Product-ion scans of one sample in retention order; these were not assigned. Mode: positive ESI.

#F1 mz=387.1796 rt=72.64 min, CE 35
top (>60%) | 281.0877 263.0305
high (25-60%) | 265.1023 126.8687 119.0535
mid (5-25%) | 369.0689 245.0125 232.9724 203.0495 145.0043 136.9938
low (<5%) | 223.0206

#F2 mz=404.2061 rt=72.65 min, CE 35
top (>60%) | 388.1183
mid (5-25%) | 387.0917
low (<5%) | 370.0683

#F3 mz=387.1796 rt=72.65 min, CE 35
top (>60%) | 282.1068 281.0880 264.1177
high (25-60%) | 266.1836 262.9787 234.0326 126.8821 118.9525
mid (5-25%) | 370.2654 265.2391 246.0169 245.0179 232.9976 222.1116 145.0859 138.0456 136.9441 128.0436 120.0049
low (<5%) | 224.1155 203.8424 203.0425

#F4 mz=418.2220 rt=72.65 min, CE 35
top (>60%) | 387.0555
mid (5-25%) | 281.0497 267.0840

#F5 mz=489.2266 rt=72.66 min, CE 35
top (>60%) | 443.1019 369.0853
high (25-60%) | 383.1714 293.0645 229.0643
mid (5-25%) | 471.4473 265.1426 263.1531 247.1442 244.8943 233.1736 209.1487 207.0787 202.9307 197.0550 184.8931 157.1144
low (<5%) | 472.4352 426.2256 225.1415 217.0397

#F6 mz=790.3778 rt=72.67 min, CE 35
top (>60%) | 753.4064 387.0464
high (25-60%) | 772.7018 729.3417 727.8253 672.4798 656.2192 638.2430 635.3596 583.6849 404.0192 402.7236
mid (5-25%) | 732.7199 701.4429 549.6185 541.3554 505.3360 469.2673 441.3917 420.9735

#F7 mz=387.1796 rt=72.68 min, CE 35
top (>60%) | 282.0683 264.0437
high (25-60%) | 280.9904 266.1408 265.1815 263.0164 127.0002 119.0097
mid (5-25%) | 370.1640 245.9211 245.0292 234.0176 232.7877 221.9607 204.0106 203.0738 157.0334 145.9339 144.9476 138.1762 137.0461 127.9006 120.0474

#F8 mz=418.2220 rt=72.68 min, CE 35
top (>60%) | 387.0573
mid (5-25%) | 369.0985 281.0837

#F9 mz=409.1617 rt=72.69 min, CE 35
top (>60%) | 289.0877
high (25-60%) | 390.3780
mid (5-25%) | 391.4373 379.1802 351.1857 245.1935
low (<5%) | 332.2635

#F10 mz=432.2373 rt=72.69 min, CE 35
top (>60%) | 387.1970
mid (5-25%) | 369.2532 281.1533
low (<5%) | 414.2089 267.0369

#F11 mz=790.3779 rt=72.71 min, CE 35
top (>60%) | 771.7833 684.9599 403.7140
high (25-60%) | 759.3116 729.0677 728.2938 404.3454
mid (5-25%) | 730.3931 670.6313 615.3672 573.1051 511.1835 467.9507 459.3456 431.9603 312.2541 239.1392

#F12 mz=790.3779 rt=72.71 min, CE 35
top (>60%) | 773.4899 772.6400 475.5055
high (25-60%) | 601.3139 567.3077 501.4813 425.3489 423.2950 355.4069 325.1478 273.0817
mid (5-25%) | 733.4958

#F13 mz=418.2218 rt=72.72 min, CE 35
top (>60%) | 387.0958
mid (5-25%) | 369.1447 281.1511 266.9572

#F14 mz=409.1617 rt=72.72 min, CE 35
top (>60%) | 289.2317
high (25-60%) | 390.3878
mid (5-25%) | 379.1547 349.2888
low (<5%) | 351.1723 259.1329

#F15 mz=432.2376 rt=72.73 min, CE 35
top (>60%) | 387.1764
mid (5-25%) | 369.1527 281.0920 267.0036

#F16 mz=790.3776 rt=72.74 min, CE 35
top (>60%) | 404.1902
high (25-60%) | 772.2685 753.3749 359.8582
mid (5-25%) | 759.4113 755.2337 752.6096 742.4475 731.1607 730.2532 674.3408 667.6893 613.7075 587.5751 498.4053 487.0508 463.5261 426.9313 423.0262 379.2774 296.3495 295.3243 281.1876

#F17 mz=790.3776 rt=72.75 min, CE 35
top (>60%) | 779.7894
high (25-60%) | 776.0458 661.4454 643.0676 575.7143 511.3549 497.9423 296.2764 294.1445
mid (5-25%) | 547.1259 405.4374

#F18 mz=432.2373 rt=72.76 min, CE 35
top (>60%) | 387.1048
mid (5-25%) | 369.0991 281.1329 267.1433
low (<5%) | 262.9124

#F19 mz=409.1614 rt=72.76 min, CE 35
top (>60%) | 390.3638 289.2335
mid (5-25%) | 391.4008 379.1684 349.3224

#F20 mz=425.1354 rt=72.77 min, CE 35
top (>60%) | 407.3634
high (25-60%) | 406.3313 365.2450
mid (5-25%) | 405.1653 388.4797 368.4078 367.0050 366.0326 362.3964 337.3024 331.3345 326.1852 323.0378 312.1740 307.1814 295.3367 294.1407 293.3292 279.0266 267.3055 263.2745 253.2402 207.0359 193.9098 181.0457
low (<5%) | 390.1699 311.0483 305.3082

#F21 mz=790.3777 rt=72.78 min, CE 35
top (>60%) | 773.5990 500.8060 464.3972
high (25-60%) | 774.6746 719.4659 703.4578 661.4467 583.4243 511.3021 447.3810 431.3344 423.3224 369.3098 337.3784
mid (5-25%) | 671.3997 299.2607

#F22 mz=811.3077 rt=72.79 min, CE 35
top (>60%) | 765.3127 672.3765 465.3174
high (25-60%) | 780.2748 779.4891 737.5153 709.1357 499.4086 463.3617 425.3013 408.0935
mid (5-25%) | 696.9301 382.4602

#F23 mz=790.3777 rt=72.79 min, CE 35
top (>60%) | 774.6277
high (25-60%) | 690.8172 586.2546 533.5467 278.2021
mid (5-25%) | 773.6146 717.6481 662.1928 646.2243 452.3118 415.4290 405.3649 396.4794 234.0987

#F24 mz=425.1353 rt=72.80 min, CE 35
top (>60%) | 407.2576
high (25-60%) | 406.3433 351.1556
mid (5-25%) | 382.2938 379.4620 375.2752 367.3177 335.4108 323.1992 311.3149 306.1015 297.0217 284.8349 267.0873 253.0882 237.0366 229.0239 178.9511
low (<5%) | 389.2293 306.8743 262.0095

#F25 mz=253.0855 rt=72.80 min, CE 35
top (>60%) | 151.0644
mid (5-25%) | 238.0200 235.2333 225.1389 197.1600 152.0079 128.9899
low (<5%) | 239.1116 185.0670 167.1400

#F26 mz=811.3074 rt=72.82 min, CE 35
top (>60%) | 425.2463
high (25-60%) | 781.0701 773.5597 751.0784 724.1306 679.4803 607.6453 539.9716 536.3519
mid (5-25%) | 793.8646 793.2330 792.2217 737.5588 719.3727 709.6721 653.8710 554.3392 416.1884 399.0999 347.3730

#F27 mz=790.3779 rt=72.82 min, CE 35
top (>60%) | 756.0665 693.2943 672.1345 660.1957 617.8404
high (25-60%) | 775.3250 774.4128 578.3124 474.8126 371.0195

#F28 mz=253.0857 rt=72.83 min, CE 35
top (>60%) | 150.9937
mid (5-25%) | 238.1622 235.2277 225.0312 206.9789 197.1022 129.0452

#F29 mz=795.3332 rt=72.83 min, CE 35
top (>60%) | 409.2769

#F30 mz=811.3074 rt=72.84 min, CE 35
top (>60%) | 781.3523 768.5483 739.7219 409.7029
high (25-60%) | 795.6642 794.2957 765.6973 710.1452 698.4171 681.2989 661.7879 408.2748 366.3466
mid (5-25%) | 775.4582 291.9695

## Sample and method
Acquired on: LTQ-FT (Thermo Fisher Scientific)
This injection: blank injection
Project: LC-MS analysis of parsley
